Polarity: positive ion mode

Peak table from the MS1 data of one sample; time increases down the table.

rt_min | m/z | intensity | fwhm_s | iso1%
17.19 | 745.722 | 3.4e1 | 6 | -
17.19 | 490.409 | 3.3e1 | 5 | -
17.20 | 129.992 | 6.1e1 | 15 | -
17.21 | 689.674 | 7.8e1 | 5 | -
17.22 | 659.622 | 7.0e1 | 6 | -
17.22 | 545.482 | 5.4e1 | 3 | -
17.22 | 581.634 | 4.7e1 | 6 | -
17.23 | 144.986 | 8.5e1 | 5 | -
17.23 | 643.594 | 7.5e1 | 6 | -
17.23 | 809.841 | 4.2e1 | 6 | -
17.24 | 544.482 | 5.3e1 | 8 | -
17.25 | 514.521 | 6.0e1 | 6 | -
17.26 | 727.642 | 2.2e1 | 4 | -
17.27 | 756.699 | 3.1e1 | 4 | -
17.27 | 702.667 | 8.0e1 | 6 | -
17.27 | 701.648 | 6.0e1 | 5 | -
17.28 | 572.525 | 8.1e1 | 5 | -
17.28 | 615.536 | 7.3e1 | 5 | -
17.28 | 698.665 | 5.4e1 | 6 | -
17.28 | 708.492 | 4.3e1 | 4 | -
17.29 | 129.988 | 5.4e1 | 6 | -
17.30 | 675.644 | 8.4e1 | 4 | -
17.30 | 571.529 | 7.0e1 | 3 | -
17.30 | 703.692 | 5.7e1 | 4 | -
17.31 | 734.777 | 7.8e1 | 4 | -
17.31 | 497.489 | 4.0e1 | 6 | -
17.32 | 547.496 | 5.9e1 | 5 | -
17.32 | 728.700 | 5.8e1 | 4 | -
17.32 | 504.444 | 4.8e1 | 6 | -
17.32 | 479.418 | 2.1e1 | 5 | -
17.33 | 520.476 | 8.6e1 | 6 | -
17.33 | 393.295 | 2.8e1 | 4 | -
17.33 | 649.604 | 8.2e1 | 6 | -
17.33 | 146.982 | 4.8e1 | 8 | -
17.33 | 756.718 | 4.4e1 | 4 | -
17.35 | 546.497 | 8.8e1 | 3 | -
17.35 | 587.512 | 8.6e1 | 3 | -
17.35 | 796.731 | 3.6e1 | 4 | -
17.36 | 484.477 | 5.2e1 | 8 | -
17.36 | 763.471 | 3.2e1 | 6 | -
17.37 | 583.585 | 8.1e1 | 5 | -
17.37 | 760.758 | 3.5e1 | 4 | -
17.38 | 508.490 | 8.7e1 | 4 | -
17.38 | 670.614 | 7.5e1 | 4 | -
17.38 | 543.459 | 3.7e1 | 4 | -
17.38 | 699.693 | 4.1e1 | 5 | -
17.38 | 763.537 | 3.8e1 | 6 | -
17.39 | 717.678 | 4.9e1 | 4 | -
17.39 | 514.547 | 4.5e1 | 5 | -
17.39 | 713.693 | 3.6e1 | 4 | -
17.41 | 663.643 | 7.9e1 | 6 | -
17.42 | 587.586 | 3.3e1 | 3 | -
17.42 | 735.761 | 3.2e1 | 6 | -
17.43 | 584.585 | 8.6e1 | 5 | -
17.43 | 974.817 | 6.5e1 | 4 | -
17.43 | 707.702 | 4.4e1 | 4 | -
17.44 | 1081.804 | 3.2e1 | 7 | -
17.44 | 482.463 | 5.4e1 | 5 | -
17.44 | 326.875 | 3.8e1 | 4 | -
17.44 | 481.445 | 2.8e1 | 3 | -
17.45 | 657.609 | 6.2e1 | 4 | -
17.46 | 525.508 | 8.3e1 | 7 | -
17.46 | 906.814 | 7.7e1 | 4 | -
17.46 | 545.472 | 5.1e1 | 4 | -
17.46 | 655.537 | 3.8e1 | 4 | -
17.46 | 732.663 | 3.6e1 | 3 | -
17.47 | 684.623 | 8.4e1 | 7 | -
17.47 | 694.696 | 7.2e1 | 4 | -
17.47 | 597.479 | 3.9e1 | 4 | -
17.47 | 478.414 | 3.5e1 | 4 | -
17.48 | 561.508 | 7.8e1 | 5 | -
17.48 | 587.515 | 6.0e1 | 3 | -
17.48 | 745.729 | 2.7e1 | 4 | -
17.49 | 537.509 | 7.7e1 | 4 | -
17.49 | 702.670 | 7.9e1 | 4 | -
17.49 | 413.246 | 3.8e1 | 5 | -
17.50 | 615.546 | 7.7e1 | 3 | -
17.50 | 667.663 | 6.8e1 | 5 | -
17.50 | 605.896 | 5.9e1 | 4 | -
17.51 | 714.689 | 6.9e1 | 4 | -
17.51 | 725.700 | 3.2e1 | 4 | -
17.52 | 628.564 | 8.9e1 | 4 | -
17.53 | 144.985 | 8.0e1 | 13 | -
17.53 | 716.683 | 6.3e1 | 5 | -
17.53 | 584.476 | 3.3e1 | 6 | -
17.53 | 503.426 | 2.9e1 | 5 | -
17.53 | 686.409 | 2.4e1 | 4 | -
17.54 | 720.706 | 6.2e1 | 5 | -
17.54 | 668.672 | 5.8e1 | 3 | -
17.54 | 484.475 | 5.1e1 | 7 | -
17.55 | 517.446 | 4.6e1 | 4 | -
17.56 | 684.625 | 8.0e1 | 3 | -
17.56 | 613.547 | 7.1e1 | 5 | -
17.56 | 682.648 | 7.1e1 | 4 | -
17.56 | 586.512 | 7.0e1 | 6 | -
17.56 | 734.795 | 5.6e1 | 3 | -
17.56 | 102.090 | 3.0e1 | 3 | -
17.57 | 583.571 | 6.7e1 | 7 | -
17.57 | 547.483 | 6.2e1 | 7 | -
17.57 | 500.502 | 5.3e1 | 4 | -
17.57 | 186.143 | 3.0e1 | 6 | -
17.58 | 487.374 | 4.8e1 | 3 | -
17.58 | 129.993 | 4.6e1 | 5 | -
17.59 | 544.485 | 6.1e1 | 4 | -
17.61 | 682.614 | 4.5e1 | 3 | -
17.61 | 514.507 | 3.9e1 | 6 | -
17.63 | 659.621 | 5.8e1 | 5 | -
17.63 | 1142.744 | 4.2e1 | 5 | -
17.66 | 945.835 | 7.6e1 | 6 | -
17.66 | 694.669 | 6.3e1 | 4 | -
17.66 | 506.454 | 5.9e1 | 4 | -
17.66 | 696.673 | 5.3e1 | 4 | -
17.66 | 741.844 | 8.4e1 | 4 | -
17.66 | 872.784 | 3.9e1 | 5 | -
17.67 | 551.534 | 7.5e1 | 7 | -
17.67 | 531.451 | 4.6e1 | 4 | -
17.67 | 625.501 | 3.1e1 | 3 | -
17.68 | 512.501 | 5.7e1 | 3 | -
17.68 | 708.699 | 4.8e1 | 3 | -
17.69 | 839.832 | 7.5e1 | 5 | -
17.69 | 1586.570 | 6.0e1 | 3 | -
17.69 | 294.946 | 4.3e1 | 4 | -
17.70 | 644.586 | 7.9e1 | 4 | -
17.70 | 940.755 | 4.7e1 | 4 | -
17.71 | 670.634 | 7.5e1 | 6 | -
17.71 | 1081.800 | 7.5e1 | 4 | -
17.71 | 613.511 | 4.7e1 | 6 | -
17.71 | 683.611 | 4.3e1 | 5 | -
17.71 | 498.482 | 5.1e1 | 5 | -
17.71 | 504.444 | 3.4e1 | 5 | -
17.72 | 533.465 | 6.0e1 | 5 | -
17.73 | 945.819 | 8.5e1 | 3 | -
17.73 | 726.668 | 5.7e1 | 8 | -
17.73 | 484.472 | 3.8e1 | 4 | -
17.74 | 672.632 | 8.6e1 | 9 | -
17.75 | 469.925 | 8.3e1 | 3 | -
17.75 | 537.522 | 7.3e1 | 3 | -
17.75 | 547.499 | 7.0e1 | 5 | -
17.75 | 653.685 | 4.3e1 | 6 | -
17.75 | 129.987 | 3.7e1 | 6 | -
17.76 | 693.687 | 4.5e1 | 4 | -
17.76 | 682.606 | 4.3e1 | 4 | -
17.77 | 522.499 | 8.7e1 | 7 | -
17.77 | 537.915 | 7.7e1 | 8 | -
17.77 | 545.466 | 5.7e1 | 5 | -
17.77 | 557.550 | 2.5e1 | 3 | -
17.77 | 589.546 | 8.6e1 | 7 | -
17.77 | 657.605 | 5.0e1 | 3 | -
17.79 | 661.629 | 8.4e1 | 3 | -
17.80 | 639.645 | 6.9e1 | 4 | -
17.84 | 159.970 | 8.6e1 | 3 | -
17.84 | 183.985 | 8.2e1 | 6 | -
17.86 | 110.521 | 8.8e1 | 7 | -
17.86 | 224.993 | 3.2e1 | 3 | -
17.87 | 111.978 | 5.6e1 | 3 | -
17.87 | 109.023 | 5.2e1 | 7 | -
17.88 | 171.999 | 7.9e1 | 5 | -
17.88 | 201.000 | 5.1e1 | 3 | -
17.90 | 133.930 | 7.6e1 | 4 | -
17.91 | 155.981 | 2.7e1 | 4 | -
17.91 | 102.509 | 1.2e1 | 4 | -
17.93 | 144.982 | 6.2e1 | 5 | -
17.93 | 416.799 | 2.2e1 | 3 | -
17.93 | 573.698 | 2.0e1 | 5 | -
17.93 | 455.774 | 6.2e1 | 5 | -
17.93 | 420.805 | 1.5e1 | 4 | -
17.94 | 173.956 | 5.3e1 | 3 | -
17.94 | 474.767 | 2.1e1 | 4 | -
17.95 | 501.767 | 2.1e1 | 3 | -
17.96 | 269.891 | 3.8e1 | 6 | -
17.96 | 747.628 | 2.7e1 | 3 | -
17.96 | 563.708 | 1.7e1 | 4 | -
17.97 | 695.658 | 3.2e1 | 7 | -
17.97 | 699.636 | 3.1e1 | 6 | -
17.97 | 654.635 | 2.9e1 | 4 | -
17.98 | 531.762 | 6.0e1 | 6 | -
17.98 | 112.958 | 2.3e1 | 5 | -
17.99 | 358.349 | 2.0e1 | 5 | -
17.99 | 146.979 | 3.1e1 | 5 | -
18.00 | 110.521 | 5.6e1 | 5 | -
18.00 | 379.857 | 2.4e1 | 6 | -
18.00 | 487.765 | 1.4e1 | 3 | -
18.01 | 223.911 | 6.0e1 | 6 | -
18.01 | 133.972 | 2.9e1 | 4 | -
18.01 | 100.513 | 2.0e1 | 11 | -
18.01 | 140.957 | 1.9e1 | 5 | -
18.02 | 310.845 | 5.7e1 | 4 | -
18.02 | 293.845 | 4.0e1 | 4 | -
18.02 | 114.970 | 3.9e1 | 5 | -
18.02 | 420.782 | 1.6e1 | 5 | -
18.03 | 165.449 | 8.4e1 | 13 | -
18.03 | 126.967 | 1.7e1 | 5 | -
18.04 | 111.974 | 6.6e1 | 17 | -
18.04 | 126.972 | 1.4e1 | 4 | -
18.04 | 485.814 | 9.5e0 | 4 | -
18.04 | 699.619 | 2.1e1 | 3 | -
18.06 | 544.705 | 1.0e1 | 6 | -
18.07 | 338.848 | 7.6e1 | 4 | -
18.07 | 287.885 | 7.1e1 | 5 | -
18.07 | 159.965 | 6.4e1 | 3 | -
